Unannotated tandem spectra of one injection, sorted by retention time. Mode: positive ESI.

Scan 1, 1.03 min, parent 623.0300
116.8907 115
228.0609 143
245.9323 196
268.9023 126
279.3148 171
305.0472 146
309.1718 129
333.9435 126
352.9778 112
389.4584 135
408.3151 163
413.9660 163
428.8517 118
429.9638 112
441.2191 126
455.9713 132
477.9370 112
477.9785 177
478.0282 177
524.0190 118
526.0732 138
540.0117 382
540.0710 219
541.0074 261
558.0920 205
589.2796 140
620.2997 154
623.0312 999

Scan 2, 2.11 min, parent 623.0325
135.9993 165
169.9540 128
188.9769 162
190.8479 112
190.9687 117
206.0563 138
232.9832 109
251.1625 133
294.9560 109
330.9433 119
342.9586 133
350.9112 125
363.0423 112
386.9399 143
393.9747 151
418.0323 125
430.5244 128
448.8510 114
476.0872 106
477.9828 207
478.0671 181
489.0210 146
536.6761 143
540.0068 508
558.0244 247
621.2503 122
621.5179 119
623.0366 999

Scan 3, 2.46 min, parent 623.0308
110.0709 244
114.0541 254
136.0623 263
138.0525 219
202.0387 348
217.0628 224
217.1155 224
226.1140 248
274.9305 338
286.1334 234
306.0760 268
314.0882 268
318.1704 273
330.9691 254
351.9548 278
376.8560 328
393.9673 234
413.9734 268
459.2458 278
477.9776 472
483.7740 263
488.0023 318
540.0038 999
549.9653 343
553.2006 268
558.0225 244
595.4728 258
623.0356 940

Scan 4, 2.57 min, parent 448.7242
95.0263 116
126.0625 110
129.0994 128
136.0598 181
140.0538 106
140.0703 106
141.0660 114
152.0549 999
156.0749 138
159.0741 241
161.0559 205
186.1220 122
199.1055 108
200.0997 106
219.0592 116
232.0816 293
242.0949 104
244.1295 201
268.1244 102
278.0644 116
281.0223 112
282.1631 126
313.1206 114
328.0071 108
341.2132 144
358.1662 116
381.8627 102
391.1008 102

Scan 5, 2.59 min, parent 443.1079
112.0474 98
113.0566 93
127.0487 108
130.1005 143
136.0599 820
137.0591 119
139.0863 168
147.0726 101
152.0551 999
153.0591 171
161.0650 121
168.1324 114
177.0710 98
186.1230 115
216.0872 168
226.1203 93
238.0693 91
280.8558 100
284.1467 131
301.1063 100
305.0563 130
314.0817 91
317.6888 130
328.0000 93
329.1711 119
332.0047 101
355.6764 100
378.6729 100

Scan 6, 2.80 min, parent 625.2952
112.0506 222
127.0934 94
136.0743 86
141.0671 116
160.0760 98
186.0837 106
210.0767 103
213.0983 103
277.1601 91
288.1311 116
327.1328 139
343.9541 86
357.1791 144
357.2052 117
360.0835 121
424.9834 88
445.0781 109
448.1910 89
457.1996 89
519.2619 96
558.0461 112
566.2372 98
567.0701 98
622.0319 999
622.1172 99
622.1656 106
623.0406 243
623.2103 91

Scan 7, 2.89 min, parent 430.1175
133.0577 114
134.0570 157
159.1141 133
171.0776 150
173.0897 176
181.9886 99
197.1077 168
198.9371 150
205.0148 206
206.0280 118
223.0260 999
225.0632 114
228.1093 146
235.1429 118
238.9921 105
241.0376 752
242.0426 116
244.1620 123
259.0469 316
265.0526 140
267.1161 109
282.0625 109
283.0952 103
284.0627 114
344.0350 105
385.1674 112
391.1158 181
403.0986 112

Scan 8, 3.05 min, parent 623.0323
110.0690 238
120.0802 220
125.0691 270
156.0724 234
159.0767 257
164.9264 334
173.1255 252
242.1877 243
245.1106 252
247.1064 257
250.0461 348
282.1198 302
323.2186 247
340.1896 238
396.9723 275
404.9050 229
414.0115 289
428.8815 229
457.9823 225
504.9666 243
540.0069 490
558.9343 234
559.0565 229
559.2022 298
609.1971 229
620.1626 275
621.0490 225
623.0385 999

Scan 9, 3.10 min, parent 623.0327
120.0887 352
127.0866 842
136.0621 339
158.0852 321
161.0355 333
186.0781 314
187.1088 478
187.1371 308
212.9182 333
237.1222 295
240.1006 390
262.0396 358
316.9802 308
349.0119 327
383.2035 408
390.1888 308
393.9718 377
394.9821 421
413.9704 365
477.9895 515
525.3080 308
533.0680 289
533.2424 289
540.0047 773
541.0082 295
558.2006 308
559.0792 365
623.0324 999

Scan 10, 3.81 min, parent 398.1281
105.0697 142
142.0106 104
144.9895 184
166.0971 156
168.0060 116
189.0202 720
190.0198 231
193.7729 113
195.0896 118
201.1244 156
205.0819 120
206.7878 161
207.0322 999
208.0339 307
215.0555 142
223.0111 137
225.0434 888
225.0783 137
226.0474 288
232.1197 132
248.0590 208
249.0724 116
250.0930 118
279.1225 149
280.0898 128
295.2706 151
299.2909 120
348.9637 123

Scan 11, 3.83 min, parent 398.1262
98.0592 52
102.8886 42
149.0238 41
154.0498 46
163.0014 97
170.0494 61
184.0121 55
189.0210 753
195.1060 41
196.0011 56
201.0650 61
202.0216 59
204.9992 55
205.9908 42
207.0316 999
208.0334 104
220.9605 41
225.0427 822
226.0485 72
227.0341 42
243.0505 44
248.0563 42
251.0178 46
268.1071 48
277.1265 55
318.9188 42
339.0898 45
360.1357 41

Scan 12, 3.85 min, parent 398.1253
65.9045 86
112.1302 75
115.0495 70
119.0798 71
134.0290 66
140.0697 71
141.0714 79
163.0024 66
171.0414 85
188.9981 74
189.0206 534
190.0253 175
191.0509 89
206.9959 73
207.0304 999
207.0647 66
208.0364 257
223.0024 74
224.0616 91
225.0416 555
226.0428 141
243.0535 105
248.0623 105
249.0479 65
251.0457 67
266.0690 160
339.2246 65
341.1147 75

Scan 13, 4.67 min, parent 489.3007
115.0478 104
160.1212 97
175.0084 103
184.0932 144
213.1708 106
224.1546 116
225.1736 103
228.1784 93
244.1093 120
249.1320 104
264.1582 84
290.1659 97
304.1908 141
320.2376 84
323.6903 112
331.1321 87
338.2435 114
412.2980 85
413.2669 663
413.3279 97
424.9833 91
434.2536 99
451.5090 120
454.2926 91
470.2851 448
471.2938 160
481.4424 89
489.3010 999

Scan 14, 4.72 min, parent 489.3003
119.0822 205
120.0886 308
130.0616 232
160.0782 167
163.0292 171
170.9974 186
180.0615 190
225.0062 209
231.1180 198
256.9703 262
271.8308 175
286.9743 190
296.1179 160
332.9462 160
350.9787 171
362.8530 160
381.1551 179
411.0187 182
411.8130 175
412.1115 182
413.2737 418
413.3433 182
414.2713 171
419.2444 171
432.2770 167
470.2794 502
470.6682 179
489.3012 999

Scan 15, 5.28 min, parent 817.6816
57.9697 86
125.0001 111
136.0761 125
144.8866 134
158.1628 88
166.0587 104
184.0734 999
184.1175 259
185.0763 107
185.1006 102
223.1706 88
227.1616 84
264.2842 104
288.2863 115
304.2289 134
337.1603 130
405.2607 117
416.2184 121
437.0168 94
437.1990 226
438.1970 119
454.2757 86
475.1128 104
533.2244 88
541.0702 104
617.1906 138
644.0400 92
656.8714 104

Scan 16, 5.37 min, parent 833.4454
104.1082 136
184.0718 999
185.0721 88
204.0811 132
272.3100 101
309.2036 96
333.1571 113
415.3185 94
419.2361 314
420.2427 117
436.8173 130
437.1972 656
438.1985 417
439.2303 138
461.2590 124
462.8399 98
481.3245 94
522.9326 98
573.2069 101
585.8015 101
638.6382 147
673.4455 103
689.6422 155
690.6426 172
715.5269 132
732.7940 168
733.1976 92
772.8231 117

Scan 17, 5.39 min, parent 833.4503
124.9956 101
132.9843 72
184.0718 999
185.0697 148
186.0754 90
243.2186 82
279.2354 77
282.1895 98
371.1590 82
384.2004 71
394.0858 71
409.1756 74
417.1637 91
437.1957 213
438.1893 66
439.2052 66
439.2719 80
451.0950 95
453.1891 90
454.3009 93
471.1865 68
479.0463 102
494.8769 68
564.0679 69
581.6999 76
636.1088 120
689.6624 101
715.9713 91

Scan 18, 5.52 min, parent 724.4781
109.0640 32
157.1121 25
171.1044 23
225.1051 22
225.9230 27
243.9976 29
247.2563 23
249.2545 21
312.1786 23
319.2283 21
337.2261 22
338.1101 32
338.2344 25
353.2661 21
404.0293 33
409.1758 37
415.2076 26
437.1209 26
437.1944 999
437.3287 25
438.0614 36
438.1980 217
438.2580 28
439.1986 107
453.1792 34
517.1759 22
612.2869 24
615.2762 24

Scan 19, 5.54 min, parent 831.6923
127.0016 117
183.9882 95
184.0722 999
185.0707 112
214.9042 127
217.1040 112
237.1439 138
253.1992 145
264.2617 95
299.1399 104
331.0382 110
335.2396 104
337.0692 110
337.2334 110
419.0338 106
437.1852 125
467.1955 114
522.9058 112
546.2986 110
577.0353 97
605.2145 147
630.6132 170
661.6131 104
666.0740 112
687.6337 108
733.2681 104
809.5903 166
829.7420 104

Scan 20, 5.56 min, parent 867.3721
103.1247 144
155.0036 74
167.1206 102
193.9776 97
216.0564 100
275.1545 97
322.2359 97
339.2828 137
392.1267 77
415.2212 84
437.1930 75
453.1664 999
454.1651 421
454.2157 72
454.2538 72
454.2920 86
455.1696 221
475.0991 91
497.9944 75
542.1426 88
564.3694 93
607.0193 82
630.9797 74
647.3881 74
765.8586 91
787.8425 77
792.7266 126
805.8658 81

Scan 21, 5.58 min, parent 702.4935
119.0846 29
125.0021 31
135.0760 29
184.0723 363
185.0746 43
221.0846 28
268.2777 38
270.2830 28
273.1369 27
275.7846 27
281.0751 28
282.1358 27
285.3470 27
286.2758 66
288.1104 29
288.2881 999
289.1303 27
289.2912 232
289.3561 38
290.3059 27
291.3010 29
332.7650 29
392.8474 30
415.2118 31
416.2192 33
437.1969 108
439.1964 28
439.8674 28

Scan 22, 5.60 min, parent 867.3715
437.1904 45
453.1668 999
454.1703 237
455.1686 137
456.1680 23

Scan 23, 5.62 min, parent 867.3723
119.0801 51
204.0842 44
244.2696 84
249.1319 39
264.2647 55
335.2211 40
351.1766 39
363.1982 48
382.7407 44
438.0104 54
438.9677 38
440.8481 38
449.1592 42
453.1685 999
453.6529 44
454.1720 207
455.1654 271
456.1649 87
456.2010 45
456.8806 45
524.1014 50
559.3519 44
599.7883 38
603.5183 38
606.5351 38
632.2093 40
753.0894 45
820.1324 51

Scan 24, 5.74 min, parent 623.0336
97.9864 219
113.0564 252
156.1864 233
173.0180 224
176.0538 281
200.2232 314
259.1324 224
275.0227 247
279.1987 238
289.9998 262
316.3257 338
331.9534 224
336.9556 228
339.2364 247
340.2958 290
368.9447 243
379.1781 247
390.3026 247
395.9702 295
399.2217 238
415.2453 305
415.9802 238
422.3235 333
456.0055 247
540.0122 480
545.1092 228
558.0133 328
623.0297 999

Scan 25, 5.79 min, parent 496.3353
99.9063 106
104.1040 179
120.0146 90
126.0979 101
133.0667 106
138.1335 108
143.0000 104
163.0597 134
184.0716 999
185.0742 188
191.1090 143
215.0378 97
233.1928 121
253.1070 91
258.1156 112
270.2829 91
277.0967 91
313.2711 95
322.9142 99
343.2166 101
344.8795 102
370.1865 102
377.2842 93
393.2296 102
437.2005 240
460.2514 106
494.3282 93
494.5658 260

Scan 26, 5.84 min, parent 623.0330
135.0186 426
205.9855 419
254.7166 411
265.2094 521
280.9890 411
295.0865 426
319.9710 426
335.0577 514
337.2298 426
340.0868 419
363.2819 426
382.9939 433
390.1775 463
393.9718 507
405.1209 441
437.1962 639
438.1878 463
458.0034 455
460.2950 463
527.1554 419
540.0062 749
541.0215 470
547.9959 492
550.1945 463
564.0353 433
579.3967 470
585.7876 448
623.0305 999

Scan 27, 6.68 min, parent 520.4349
96.9819 44
100.8986 42
102.0680 44
104.1054 136
119.0870 41
127.1497 35
149.0244 63
155.0115 39
177.0157 34
181.1358 34
184.0370 41
184.0723 561
184.1086 52
223.1384 37
235.0855 41
239.2335 47
242.0643 41
242.2842 999
243.2877 210
244.1253 42
244.2589 36
263.0840 44
264.2104 39
294.8821 40
305.1768 45
341.1439 34
343.0447 39
350.2803 35

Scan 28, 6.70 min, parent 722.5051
45.9946 63
104.1083 69
111.1142 64
124.9958 57
131.0670 105
133.0858 69
138.0614 70
165.0920 64
177.1122 87
184.0724 999
191.1069 64
195.0010 56
234.0198 58
247.2074 95
291.2315 123
292.2321 60
333.2410 58
341.3222 104
351.3075 64
441.3080 57
442.3484 58
488.7369 75
526.4030 57
577.5250 99
605.5360 96
607.5939 57
715.4003 59
720.6028 78

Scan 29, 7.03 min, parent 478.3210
109.0991 131
122.0967 138
133.0851 269
138.0891 101
140.9938 136
145.1330 127
152.1118 116
157.0820 95
163.1436 97
164.9293 157
173.1279 108
179.0442 101
180.9055 110
205.0932 157
220.0691 103
295.1919 116
297.2343 123
309.1055 95
315.2200 110
337.1987 114
343.2278 123
358.2221 134
405.2283 97
418.3987 129
435.1857 116
435.3931 99
475.3247 121
478.3219 999

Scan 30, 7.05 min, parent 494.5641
102.0655 83
107.0552 83
109.0637 95
114.0667 99
119.0821 108
133.0855 196
151.1423 97
162.1040 86
165.0812 86
169.1335 91
177.1116 105
197.0431 81
221.1346 89
231.1209 97
241.0375 84
249.0718 87
250.1239 99
259.7659 84
270.3111 121
271.3098 81
322.7996 87
325.1001 94
343.2420 89
373.2176 86
377.2604 97
420.2053 81
477.3066 81
494.5609 999

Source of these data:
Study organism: Pseudomonas aeruginosa group
Mass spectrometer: maXis
Material: sputum culture in artificial CF medium
Setting: pH 7
Study: WinCF pH Experiments
